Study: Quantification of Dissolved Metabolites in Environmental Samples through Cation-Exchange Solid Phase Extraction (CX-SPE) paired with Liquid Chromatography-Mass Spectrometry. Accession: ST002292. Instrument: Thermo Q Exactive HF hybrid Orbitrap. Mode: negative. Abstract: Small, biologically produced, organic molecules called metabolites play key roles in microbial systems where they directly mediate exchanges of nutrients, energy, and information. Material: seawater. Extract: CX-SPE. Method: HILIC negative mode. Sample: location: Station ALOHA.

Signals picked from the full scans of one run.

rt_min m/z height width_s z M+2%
2.81 200.057 5.8e4 22 - -
2.81 84.027 5.7e4 27 - -
2.81 146.046 5.7e4 9 - -
2.81 229.084 5.2e4 15 - -
2.82 257.240 5.1e4 34 - -
2.84 155.035 6.3e4 10 - -
2.84 123.019 5.5e4 34 - -
2.84 93.996 5.2e4 6 - -
2.84 204.066 4.7e4 7 - -
2.86 167.053 1.4e5 9 - -
2.86 160.051 1.3e5 33 - -
2.86 196.065 1.3e5 80 - -
2.86 148.112 6.0e4 74 - -
2.87 339.905 1.2e5 15 - -
2.87 167.836 7.7e4 23 - -
2.87 171.831 5.2e4 11 - -
2.89 123.901 2.2e5 18 - -
2.89 134.864 1.2e5 18 - -
2.89 84.019 7.6e4 12 - -
2.89 136.862 6.9e4 11 - -
2.89 176.082 5.0e4 17 - -
2.89 281.249 4.8e4 34 - -
2.89 258.922 4.8e4 22 - -
2.89 251.997 4.6e4 14 - -
2.90 148.051 3.8e5 25 - -
2.90 150.067 3.6e5 12 - -
2.90 134.035 3.6e5 38 - -
2.90 147.067 3.4e5 19 - -
2.90 95.024 2.8e5 27 - -
2.90 66.009 2.8e5 7 - -
2.90 96.056 2.5e5 12 - -
2.90 177.078 2.4e5 25 - -
2.90 123.067 2.0e5 7 - -
2.90 172.062 2.0e5 11 - -
2.90 67.029 1.5e5 29 - -
2.90 125.899 9.7e4 11 - -
2.90 174.067 9.6e4 13 - -
2.90 117.045 7.5e4 35 - -
2.90 61.027 7.4e4 20 - -
2.90 346.872 6.7e4 11 - -
